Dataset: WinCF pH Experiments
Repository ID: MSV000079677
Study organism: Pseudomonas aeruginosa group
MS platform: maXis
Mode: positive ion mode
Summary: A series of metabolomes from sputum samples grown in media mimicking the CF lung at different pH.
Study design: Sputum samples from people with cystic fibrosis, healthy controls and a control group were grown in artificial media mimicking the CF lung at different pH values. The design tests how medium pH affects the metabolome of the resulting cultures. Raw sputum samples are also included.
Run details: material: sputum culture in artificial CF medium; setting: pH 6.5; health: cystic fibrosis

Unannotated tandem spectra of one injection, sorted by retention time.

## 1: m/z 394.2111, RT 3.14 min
MAJOR (over 10%) | 49.0353,84.0763,110.0705,111.0736,141.1051,190.1085,223.0203,253.1275,268.1611,394.2094

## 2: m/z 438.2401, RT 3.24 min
MAJOR (over 10%) | 110.0692,112.9713,130.0595,136.0715,139.0558,185.1312,200.1399,302.8270,344.1609,356.9183

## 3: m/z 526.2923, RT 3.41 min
MAJOR (over 10%) | 107.0566,120.0818,157.0650,157.0974,177.1614,199.0024,262.1275,273.1610,432.2500,526.2902

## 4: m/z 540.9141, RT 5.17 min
MAJOR (over 10%) | 152.9975,210.0644,352.9464,353.9470,354.9466,379.0331,381.0334,382.0325,444.9294,540.9143

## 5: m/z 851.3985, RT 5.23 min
MAJOR (over 10%) | 173.1235,343.2028,354.2308,437.1940,437.2573,438.1964,441.0311,469.2974,599.2693
MINOR (up to 10%) | 439.2024

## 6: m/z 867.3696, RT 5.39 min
MAJOR (over 10%) | 427.0793,437.1883,453.1668,453.4066,454.1651,455.1648,531.0304,611.0885,630.9619,713.0411

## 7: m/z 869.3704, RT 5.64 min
MAJOR (over 10%) | 201.1059,433.0571,437.1938,438.1945,452.1931,453.1683,454.1780,455.1724,623.8774
MINOR (up to 10%) | 496.1991

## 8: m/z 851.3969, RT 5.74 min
MAJOR (over 10%) | 437.1934,438.1967,439.2000
MINOR (up to 10%) | 135.0833,198.0868,301.2243,373.8604,415.2090,518.3184,683.9957

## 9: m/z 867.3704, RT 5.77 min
MAJOR (over 10%) | 437.1945,438.1998,453.1660,454.1720,454.2328
MINOR (up to 10%) | 112.0753,298.1755,315.1508,586.3141,708.7699

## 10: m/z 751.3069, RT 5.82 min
MAJOR (over 10%) | 267.0845,337.1059,437.1945,437.2586,438.2000,439.2055
MINOR (up to 10%) | 185.9841,361.2765,448.7371,718.0550

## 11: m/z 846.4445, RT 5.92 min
MAJOR (over 10%) | 119.0843,135.0756,173.1158,281.1426,282.1403,415.2119,416.2180,432.2373,437.1921,437.2574

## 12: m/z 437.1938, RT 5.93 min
MAJOR (over 10%) | 437.1943
MINOR (up to 10%) | 107.0814,135.0440,156.0455,175.9915,184.0726,237.2031,245.0960,278.8813,309.2466

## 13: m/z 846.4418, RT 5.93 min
MAJOR (over 10%) | 119.0826,120.0871,135.0797,183.9971,184.0707,281.1358,415.2123,416.2148,437.1931,438.1950

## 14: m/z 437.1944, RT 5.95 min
MAJOR (over 10%) | 303.1206,437.1926
MINOR (up to 10%) | 86.0966,119.0872,128.0925,135.0799,163.0708,190.0400,248.9607,298.2724

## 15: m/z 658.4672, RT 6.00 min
MAJOR (over 10%) | 242.2910,244.2644,245.0526,360.8993,437.1941
MINOR (up to 10%) | 85.0999,179.0294,277.1944,365.1906,430.8428

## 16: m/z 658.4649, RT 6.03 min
MAJOR (over 10%) | 216.0957,244.2632,244.2951,245.2687,277.1742,420.2058,423.2797,434.1576,437.1902,438.1967

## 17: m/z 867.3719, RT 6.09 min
MAJOR (over 10%) | 437.1964,453.1674,454.1711
MINOR (up to 10%) | 120.0863,438.2023,453.2219,453.2715,455.1652,456.1661,546.2919

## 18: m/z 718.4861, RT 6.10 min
MAJOR (over 10%) | 180.8906,184.0781,302.2664,304.2848,305.2941,324.3352,423.0797,437.1923,438.1966,614.8046

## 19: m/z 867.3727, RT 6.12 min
MAJOR (over 10%) | 437.1939,453.1688,454.1720,455.1674
MINOR (up to 10%) | 186.1118,313.2271,336.9860,437.8980,438.1947,452.7682

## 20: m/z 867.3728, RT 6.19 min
MAJOR (over 10%) | 453.1688,454.1716,455.1712
MINOR (up to 10%) | 437.1955,454.2221

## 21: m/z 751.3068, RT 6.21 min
MAJOR (over 10%) | 437.1941,438.1977,439.1968
MINOR (up to 10%) | 104.1073,323.9559,336.2166,337.1014,338.1075,440.2018,480.0816

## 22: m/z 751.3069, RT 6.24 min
MAJOR (over 10%) | 135.0763,184.0685,337.1042,337.1476,338.1028,437.1938,438.1936
MINOR (up to 10%) | 140.0727,213.1313,439.2021

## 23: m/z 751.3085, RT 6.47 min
MAJOR (over 10%) | 184.0734,337.1053,338.1075,437.1942,438.1964
MINOR (up to 10%) | 48.0423,282.1442,337.2311,439.1937,444.1934

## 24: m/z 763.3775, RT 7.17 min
MAJOR (over 10%) | 184.0727,365.1342,421.2317,422.2373
MINOR (up to 10%) | 138.0538,164.9301,185.0740,366.1380,423.2361,666.3107

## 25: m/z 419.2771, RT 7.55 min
MAJOR (over 10%) | 127.0350,419.2760
MINOR (up to 10%) | 113.0623,135.0810,142.0584,155.0093,177.0321,233.1701,238.1870,292.2260

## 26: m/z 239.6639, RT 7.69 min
MAJOR (over 10%) | 80.0834,140.0939,157.1087,172.9536,174.9251,181.0886,188.9127,189.0991,196.1082,197.1339

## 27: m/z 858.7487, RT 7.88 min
MAJOR (over 10%) | 184.0730,204.0865,321.2375,322.2422,560.5032,561.5037,562.5093,675.6232
MINOR (up to 10%) | 559.9376,603.5389

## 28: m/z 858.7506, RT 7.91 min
MAJOR (over 10%) | 184.0713,321.2414,322.2455,560.5018,561.5016,562.5091,579.5287
MINOR (up to 10%) | 283.0146,522.5996,676.6234

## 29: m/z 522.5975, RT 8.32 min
MAJOR (over 10%) | 264.2688,265.2693,522.5972
MINOR (up to 10%) | 95.0850,109.8723,140.0669,184.0704,239.0437,383.3498,519.3221

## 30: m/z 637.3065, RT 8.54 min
MAJOR (over 10%) | 184.0749,239.0430,337.0210,353.2684,393.0917,469.1169,581.2436,582.2482,583.2480,637.3080

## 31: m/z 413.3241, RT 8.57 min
MAJOR (over 10%) | 97.0608,111.0465,116.0495,135.1019,158.1310,184.0701,187.0514,208.2323,411.2091,413.3254

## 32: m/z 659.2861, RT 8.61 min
MAJOR (over 10%) | 267.1230,268.1298,323.1873,325.2797,391.3329,502.5082,520.5112,521.5067,638.3090,659.2909

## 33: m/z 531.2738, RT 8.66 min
MAJOR (over 10%) | 83.0439,119.0840,133.0636,135.0833,140.0658,147.0775,285.2680,312.2919,333.3105,354.1975

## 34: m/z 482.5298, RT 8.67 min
MAJOR (over 10%) | 86.0948,129.0482,184.0740,254.2807,256.2609,257.2717,465.5213,480.5146,480.5574,482.5324

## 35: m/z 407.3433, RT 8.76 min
MAJOR (over 10%) | 184.0717,264.2684,407.3441
MINOR (up to 10%) | 107.0836,193.1965,265.2685,297.1470,359.2574,405.2985,405.3286

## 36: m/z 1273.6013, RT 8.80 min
MAJOR (over 10%) | 512.2037,637.3048,638.3094,1273.6138
MINOR (up to 10%) | 184.0792,581.2438,639.3098,704.5645,725.5526,726.5618

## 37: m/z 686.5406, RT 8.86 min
MAJOR (over 10%) | 89.0573,111.1156,117.0904,133.0849,177.1120,184.0738,265.1610,311.2541,364.3743,549.4897

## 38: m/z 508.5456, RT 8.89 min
MAJOR (over 10%) | 159.1149,254.2816,264.2662,276.0803,282.3148,508.5475
MINOR (up to 10%) | 124.0816,125.0911,284.2868,324.1386

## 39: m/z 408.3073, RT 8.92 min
MAJOR (over 10%) | 86.0949,182.0833,184.0727,189.1644,192.1451,195.0997,250.1778,264.2676,295.1389,352.3508

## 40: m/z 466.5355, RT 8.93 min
MAJOR (over 10%) | 466.5360
MINOR (up to 10%) | 109.1008,184.0719,191.1410,199.0547,242.2822,245.1869,370.3451,391.3965,434.2087

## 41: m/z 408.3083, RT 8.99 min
MAJOR (over 10%) | 82.0640,86.0929,101.0690,112.1215,124.9980,184.0716,206.1562,233.0486,250.1720,264.2655

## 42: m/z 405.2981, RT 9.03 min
MAJOR (over 10%) | 83.0511,109.0965,124.9952,131.0841,149.1313,184.0711,185.0779,264.2654,339.2120,403.2706

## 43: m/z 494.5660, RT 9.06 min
MAJOR (over 10%) | 140.0753,154.1198,165.0902,264.2617,272.2930,443.0926,492.3593,492.5631,494.5646
MINOR (up to 10%) | 98.0681

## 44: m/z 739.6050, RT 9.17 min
MAJOR (over 10%) | 184.0722,377.2994,381.2989,382.3030,599.5037
MINOR (up to 10%) | 185.0737,186.0810,276.1331,383.2966,697.4777

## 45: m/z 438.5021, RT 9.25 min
MAJOR (over 10%) | 120.0669,149.1340,202.2184,242.2851,303.2812,337.1689,377.3206,425.8366,436.3941,438.5067

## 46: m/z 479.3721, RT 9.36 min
MAJOR (over 10%) | 101.0711,184.0700,247.1731,254.2859,258.2794,419.3528,464.5130,465.5204,477.3274,479.3662

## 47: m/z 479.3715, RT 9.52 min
MAJOR (over 10%) | 109.0986,226.2516,254.2854,258.2805,282.3146,286.3157,419.1109,464.5229,477.3143,479.3732

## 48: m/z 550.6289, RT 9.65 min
MAJOR (over 10%) | 87.0438,165.1106,256.2717,270.2761,411.3841,412.3952,508.5394,509.5484,548.5817,550.6328

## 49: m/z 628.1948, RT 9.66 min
MAJOR (over 10%) | 223.0639,225.0400,285.0100,299.0637,355.0693,356.0690,357.0718,359.0296,371.1011,429.0926

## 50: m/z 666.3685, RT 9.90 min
MAJOR (over 10%) | 279.1163,335.1786,433.1551,453.1270,509.1860,510.1927,565.2471,566.2412,621.3115,622.3143

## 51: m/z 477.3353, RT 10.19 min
MAJOR (over 10%) | 83.0800,109.0974,132.1001,155.0117,172.1180,179.1409,375.3338,385.3587,444.3940,475.3775

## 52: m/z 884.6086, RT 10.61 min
MAJOR (over 10%) | 184.0715,466.5125,627.5348,884.6111
MINOR (up to 10%) | 265.2531,283.1707,284.2789,288.9837,306.1892,392.3329

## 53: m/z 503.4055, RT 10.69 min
MAJOR (over 10%) | 101.0672,118.0864,124.0838,256.2664,284.2883,347.1937,359.3228,458.4043,501.4962,503.4124

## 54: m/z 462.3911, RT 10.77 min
MAJOR (over 10%) | 107.0856,111.1123,124.0815,149.1303,217.0876,242.2445,242.2882,279.1304,419.2940,462.3865

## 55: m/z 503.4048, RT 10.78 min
MAJOR (over 10%) | 93.0682,109.0674,126.0556,169.0391,241.2277,446.3870,457.3970,500.5215,501.3813,501.4192

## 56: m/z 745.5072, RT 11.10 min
MAJOR (over 10%) | 83.0549,84.0772,184.0725,551.3265,603.5339,605.5473,607.3844,608.4052
MINOR (up to 10%) | 185.0764,664.4551

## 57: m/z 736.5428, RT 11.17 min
MAJOR (over 10%) | 184.0721,185.0759,734.5710
MINOR (up to 10%) | 186.0755,361.2816,496.2699,551.3271,607.4001,663.4535,664.4482

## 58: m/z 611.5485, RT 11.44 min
MAJOR (over 10%) | 282.2787,282.3019,299.3044,565.5587,611.5503
MINOR (up to 10%) | 132.1039,207.1294,281.2918,311.2846,563.4479

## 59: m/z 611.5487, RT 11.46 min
MAJOR (over 10%) | 184.0754,283.2639,287.3130,344.2203,611.5486
MINOR (up to 10%) | 147.1209,311.3075,324.9371,527.4869,566.5805

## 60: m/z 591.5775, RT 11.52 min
MAJOR (over 10%) | 307.3118,308.2952,309.2976,310.3111,325.3208,326.3277,588.4842
MINOR (up to 10%) | 282.2781,327.3372,591.5692
